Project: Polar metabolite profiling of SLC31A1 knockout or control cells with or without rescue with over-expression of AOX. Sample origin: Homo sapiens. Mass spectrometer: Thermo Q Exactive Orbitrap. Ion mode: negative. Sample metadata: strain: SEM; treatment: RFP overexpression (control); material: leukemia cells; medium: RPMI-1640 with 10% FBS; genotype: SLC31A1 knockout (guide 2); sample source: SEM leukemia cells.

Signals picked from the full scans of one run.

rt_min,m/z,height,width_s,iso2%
8.15,350.975,1.2e5,5,-
8.15,236.050,1.1e5,5,-
8.15,289.056,1.1e5,6,-
8.15,387.057,1.0e5,5,-
8.15,546.959,9.9e4,9,-
8.15,469.084,9.6e4,9,-
8.15,403.063,9.3e4,9,-
8.15,276.988,9.3e4,5,-
8.15,297.048,8.5e4,5,-
8.15,409.043,8.0e4,14,-
8.15,378.074,7.9e4,9,-
8.15,467.107,7.8e4,6,-
8.15,353.994,7.8e4,5,-
8.18,139.985,1.3e6,15,-
8.18,135.035,7.9e5,15,-
8.18,351.038,3.9e5,11,-
8.18,100.040,3.2e5,18,-
8.18,358.040,2.3e5,12,-
8.18,325.042,2.0e5,6,-
8.18,276.073,1.4e5,5,-
8.18,487.095,1.3e5,5,-
8.18,664.120,1.3e5,9,-
8.18,333.028,1.1e5,5,-
8.18,303.050,1.0e5,9,-
8.18,366.075,9.7e4,8,-
8.18,248.078,9.6e4,5,-
8.18,305.033,9.4e4,6,-
8.18,324.048,7.3e4,5,-
8.18,497.025,6.8e4,16,-
8.20,373.079,7.4e5,24,-
8.20,135.037,3.4e5,12,-
8.20,253.057,3.0e5,17,-
8.20,141.019,2.8e5,35,-
8.20,320.063,1.7e5,17,-
8.20,333.063,1.2e5,5,-
8.20,433.062,1.1e5,5,-
8.20,157.087,1.1e5,6,-
8.20,418.996,1.0e5,5,-
8.20,397.100,9.7e4,5,-
8.20,378.037,7.0e4,5,-
8.20,423.116,7.0e4,6,-
8.22,305.052,9.6e5,18,-
8.22,313.023,1.1e5,15,-
8.22,563.950,8.8e4,15,-
8.22,350.042,7.3e4,11,-
8.23,135.025,8.2e5,6,-
8.23,327.057,3.7e5,15,-
8.23,283.265,2.4e5,9,-
8.23,158.994,1.7e5,18,-
8.23,226.018,1.6e5,18,-
8.23,291.052,1.2e5,11,-
8.23,367.089,1.1e5,18,-
8.23,277.145,9.9e4,20,-
8.23,381.031,9.9e4,5,-
8.23,357.068,8.0e4,3,-
8.23,366.971,7.6e4,5,-
8.23,313.035,6.8e4,5,-
8.25,151.004,8.1e5,17,-
8.25,145.063,6.9e5,11,-
8.25,267.072,2.2e5,11,-
8.25,141.980,1.7e5,9,-
8.25,88.012,1.5e5,12,-
8.25,225.041,9.6e4,5,-
8.25,382.965,9.0e4,6,-
8.25,266.999,7.1e4,8,-
8.28,155.001,1.1e6,52,-
8.28,134.988,3.8e5,12,-
8.28,307.031,1.9e5,11,-
8.28,162.970,1.3e5,6,-
8.28,407.064,1.1e5,5,-
8.28,173.046,1.1e5,9,-
8.28,403.070,9.9e4,6,-
8.31,71.014,1.5e6,5,-
8.31,145.022,6.2e5,15,-
8.31,232.055,4.1e5,11,-
8.31,123.009,2.5e5,18,-
8.31,230.067,1.4e5,5,-
8.31,361.041,1.2e5,12,-
8.31,375.076,1.2e5,11,-
8.31,321.028,1.1e5,6,-
8.31,109.041,1.0e5,17,-
8.31,421.081,9.1e4,6,-
8.31,229.960,7.6e4,5,-
8.31,325.999,7.2e4,5,-
8.31,561.972,7.0e4,11,-
8.31,318.065,6.8e4,3,-
8.33,145.020,1.4e6,18,-
8.33,125.024,3.5e5,36,-
8.33,135.072,3.3e5,12,-
8.33,264.073,2.7e5,9,-
8.33,155.035,2.6e5,26,-
8.33,166.999,2.1e5,11,-
8.33,279.072,2.1e5,24,-
8.33,593.101,1.8e5,9,-
8.33,363.094,1.8e5,33,-
8.33,199.171,1.5e5,8,-
8.33,292.068,1.4e5,15,-
8.33,166.054,1.4e5,18,-
8.33,116.983,1.3e5,12,-
8.33,239.004,1.3e5,8,-
8.33,369.013,1.2e5,14,-
8.33,248.078,1.1e5,5,-
8.33,303.050,1.1e5,5,-
8.33,275.014,1.1e5,5,-
8.33,138.986,9.7e4,8,-
8.33,495.080,9.5e4,12,-
8.33,105.008,7.3e4,8,-
8.33,397.080,7.0e4,6,-
8.33,273.061,6.7e4,8,-
8.35,237.062,7.9e5,29,-
8.36,145.032,2.4e5,6,-
8.36,351.075,2.3e5,8,-
8.36,201.052,2.1e5,17,-
8.36,171.139,1.8e5,14,-
8.36,183.000,1.7e5,29,-
8.36,215.056,1.6e5,12,-
8.36,144.999,1.4e5,6,-
8.36,118.030,1.3e5,11,-
8.36,262.057,1.2e5,5,-
8.36,459.101,9.0e4,8,-
8.36,356.056,8.7e4,5,-
8.36,230.987,7.7e4,11,-
8.38,112.988,6.5e5,24,-
8.38,463.110,1.5e5,19,-
8.38,228.010,1.5e5,16,-
8.38,135.056,1.4e5,8,-
8.38,238.065,1.0e5,8,-
8.38,143.071,9.9e4,8,-
8.38,251.077,8.8e4,5,-
8.38,86.025,8.7e4,8,-
8.38,371.065,7.6e4,5,-
8.41,336.064,1.1e6,15,-
8.41,369.085,4.4e5,13,-
8.41,353.054,4.2e5,36,-
8.41,371.020,3.2e5,18,-
8.41,72.993,3.0e5,12,-
8.41,233.067,2.0e5,15,-
8.41,88.012,1.7e5,16,-
8.41,352.057,1.6e5,3,-
8.41,293.069,1.5e5,3,-
8.41,221.067,1.4e5,9,-
8.41,411.098,1.3e5,26,-
8.41,153.031,1.3e5,18,-
8.41,349.059,1.2e5,24,-
8.41,171.066,1.2e5,6,-
8.41,222.992,1.1e5,3,-
8.41,269.030,1.1e5,9,-
8.41,431.064,1.0e5,6,-
8.41,325.024,9.2e4,5,-
8.41,350.042,9.2e4,5,-
8.41,343.034,8.7e4,11,-
8.41,405.086,8.2e4,15,-
8.41,377.054,8.0e4,3,-
8.41,321.065,7.9e4,5,-
8.41,97.029,7.9e4,6,-
8.41,353.018,7.9e4,3,-
8.41,403.090,7.6e4,6,-
8.41,382.983,7.6e4,5,-
8.41,246.062,7.3e4,8,-
8.41,565.124,6.9e4,9,-
8.43,308.099,3.7e5,14,-
8.43,231.062,3.1e5,15,-
8.43,137.025,2.6e5,27,-
8.43,201.982,2.1e5,30,-
8.43,136.040,2.0e5,30,-
8.43,145.002,2.0e5,11,-
8.43,164.982,1.5e5,11,-
8.43,90.028,1.4e5,11,-
8.43,144.002,1.3e5,12,-
8.43,289.057,1.3e5,13,-
8.43,303.466,1.1e5,15,-
8.45,402.014,6.9e4,9,-
8.46,118.051,7.1e5,12,-
8.46,168.013,6.8e5,14,-
8.46,353.071,5.7e5,9,-
8.46,144.968,5.4e5,13,-
8.46,145.062,4.8e5,13,-
8.46,213.982,4.2e5,39,-
8.46,333.046,3.8e5,19,-
8.46,248.974,2.4e5,14,-
8.46,329.073,2.2e5,8,-
8.46,255.992,2.1e5,4,-
8.46,74.025,2.1e5,32,-
8.46,207.051,2.0e5,24,-
8.46,116.035,1.7e5,27,-
8.46,111.020,1.4e5,22,-
8.46,368.090,1.1e5,13,-
8.46,96.009,9.8e4,15,-
8.46,344.980,9.7e4,4,-
8.46,375.079,9.3e4,4,-
8.46,304.066,8.4e4,4,-
8.46,299.041,6.9e4,9,-
8.48,234.062,2.3e5,32,-
8.48,203.020,1.4e6,14,-
8.48,357.068,5.5e5,13,-
8.48,331.088,4.5e5,10,-
8.48,193.036,2.5e5,19,-
8.48,110.025,2.4e5,32,-
8.48,196.055,2.1e5,12,-
8.48,120.999,1.8e5,32,-
